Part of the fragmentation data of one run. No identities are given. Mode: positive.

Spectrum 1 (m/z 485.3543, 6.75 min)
476.8427:999 468.3172:651 477.3515:635 133.0858:607 177.1158:541 380.2749:502 320.1848:447 113.1356:425 276.1613:409 155.0952:403 289.1840:403 210.1159:392 465.1343:381 166.0950:375 221.1374:364 89.0618:359 125.1306:359 243.1439:353 379.7750:348 134.0918:337 392.7416:337 85.1029:326 160.9615:309 175.0950:309 265.1556:309 188.1071:304 478.3330:304 257.2510:298 301.2699:298 318.1876:292 200.1288:287 223.1492:287 324.1597:281 358.2925:281 395.2253:281 453.1227:281

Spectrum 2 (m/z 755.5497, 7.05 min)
157.1208:999 215.1644:535 117.0910:430 425.2146:295 752.5547:213 753.0685:198 173.1521:196 99.0802:191 115.1108:181 233.1746:170 273.2003:166 331.7561:157 159.1345:145 270.2134:144 676.8653:134 159.0883:130 175.1321:130 81.0693:128 115.0772:125 359.2607:125 751.5603:123 286.1713:121 235.8174:117 496.3653:117 185.1283:115 97.0648:113 349.2596:113 755.5461:113 620.3775:111 743.5670:111 669.4229:110 216.1700:108 752.0726:106 129.9779:102 157.1435:102 292.2179:102

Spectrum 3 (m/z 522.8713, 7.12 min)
145.1225:999 117.0904:522 215.1423:305 81.0279:302 262.1894:300 327.2010:288 133.0850:249 349.2506:225 361.2831:225 289.2408:216 302.2006:205 504.8738:199 515.3485:199 165.1092:196 360.2560:196 393.2307:193 233.1743:190 95.0879:184 189.1639:184 299.3013:184 143.0994:181 159.1391:178 164.1017:178 205.2174:178 517.3948:172 84.9722:169 186.1222:169 509.3989:169 221.1507:166 273.6949:166 384.8244:166 505.3385:166 503.3694:163 508.0099:160 166.1300:154 309.2216:154

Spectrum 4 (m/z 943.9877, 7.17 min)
90.9753:999 657.6147:999 748.8344:928 258.8972:910 502.1440:910 480.1440:874 532.0574:856 288.9072:785 940.6456:785 797.0496:767 941.4140:767 372.1667:750 531.0034:750 555.2830:732 856.0497:732 324.8477:696 805.0333:696 374.9484:678 642.0172:678 659.0837:678 140.0660:660 228.8815:660 278.1859:642 439.2707:642 516.2560:642 688.4424:642 942.0607:624 569.7667:589 725.0419:589 879.9329:589 471.2472:571 472.2402:571 652.3084:571 698.3644:571 785.3073:571 559.2812:535

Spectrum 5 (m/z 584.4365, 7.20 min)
584.4391:999 355.2592:521 288.8938:472 231.1978:465 269.1884:379 307.2673:379 133.0865:348 354.1173:348 275.1869:335 199.1237:329 221.1289:329 409.3140:329 582.3964:329 140.0684:316 107.9712:310 255.2384:310 459.3079:310 461.1180:310 115.1059:304 289.2318:304 397.1987:304 177.1081:298 319.2221:298 515.2631:298 543.1566:292 471.2387:285 232.2260:273 559.8222:273 296.1971:267 222.1884:261 525.3248:254 173.1526:248 502.3802:248 567.4016:248 582.3197:248 351.1235:236

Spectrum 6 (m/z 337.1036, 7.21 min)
337.1053:999 165.0905:392 319.2782:379 99.0460:373 291.2028:367 178.1308:335 201.9500:329 171.1172:310 197.0253:297 125.0597:291 193.1410:247 258.2453:221 304.1773:215 317.3566:202 118.9450:164 335.2522:139

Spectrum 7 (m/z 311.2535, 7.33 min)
177.0473:999 264.8713:980 267.9375:980 247.2665:961 276.1771:922 206.1213:807 148.0004:788 275.1968:788 162.9072:173

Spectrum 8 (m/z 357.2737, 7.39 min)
117.0902:999 115.1098:782 338.3400:658 175.1356:624 242.8846:608 355.2830:608 296.3030:599 174.1548:558 229.7394:533 99.0795:524 332.3030:483 163.0745:458 180.1768:441 173.1593:433 288.9173:408 291.2216:400 232.1774:391 109.0999:383 176.1358:366 220.9396:350 91.0530:341 115.0680:333 299.1844:308 321.3209:283 234.1961:275 355.3189:266 339.2129:175 234.7958:158 233.2752:117 80.9492:108 148.9304:50 175.9459:50

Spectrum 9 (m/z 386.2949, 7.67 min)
117.0910:999 175.1307:490 115.1134:426 101.0927:295 95.0840:289 368.3818:244 233.1770:235 291.2195:213 121.0966:210 371.2199:195 108.0837:186 203.1551:183 349.2558:177 115.0717:168 246.9257:165 234.1747:155 371.8214:155 158.9754:149 101.1101:146 325.2705:146 350.3637:146 386.2959:146 161.1307:143 173.1529:143 323.2230:143 334.1136:143 367.3297:143 350.3898:137 384.2692:137 115.1362:134 277.8941:134 234.9359:131 338.3786:131 174.1574:128 159.1158:122 99.0795:119

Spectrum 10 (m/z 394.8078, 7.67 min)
117.0894:999 173.1544:870 233.1762:733 115.1117:607 175.1329:557 231.1956:398 101.0955:365 173.1200:311 99.0828:272 174.1575:194 325.2749:191 198.2325:185 309.2250:185 118.1001:180 189.1475:176 366.2969:170 157.1328:161 290.2399:161 349.2650:161 373.7905:161 177.1450:155 291.2130:155 215.1306:153 316.8148:150 349.1815:150 159.1409:147 359.1475:147 81.0297:138 77.0761:135 154.1426:135 234.1839:135 232.1947:132 368.2809:129 393.2070:126 292.2177:123 347.2895:123

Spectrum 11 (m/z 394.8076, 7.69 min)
117.0906:999 173.1556:480 115.1104:418 175.1306:418 116.1144:167 108.0868:134 101.0960:130 135.0971:121 249.2112:121 331.2020:119 227.1822:117 374.1670:117 137.1055:114 174.1389:112 196.1304:110 289.2314:108 290.2398:108 176.1383:99 292.2210:99 328.2637:97 369.2536:90 309.2334:81 349.2515:81 231.1934:79 233.1735:79 392.3440:79 251.1890:70

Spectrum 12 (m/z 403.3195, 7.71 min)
173.1507:999 115.1105:629 184.8902:506 301.2163:426 231.1871:419 101.0961:401 384.1693:376 289.2369:364 152.0641:358 218.8524:358 185.1373:351 291.2092:339 117.0904:333 367.2623:327 116.1152:314 366.8548:314 175.1319:308 205.9555:302 233.1842:302 272.1971:302 99.0815:296 291.1142:278 365.1472:278 239.2363:271 371.2465:259 384.3524:253 151.0924:247 203.1663:247 339.8354:234 403.3174:234 171.1368:228 302.1417:222 401.3372:222 356.7778:216 203.0190:210 191.0001:204

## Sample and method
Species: Homo sapiens
Mass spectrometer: maXis
This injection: treatment: personal products resumed; clinical group: healthy; time: week 9; method: C18 positive ESI, maXis Q-TOF; material: skin swab, Armpit
Title: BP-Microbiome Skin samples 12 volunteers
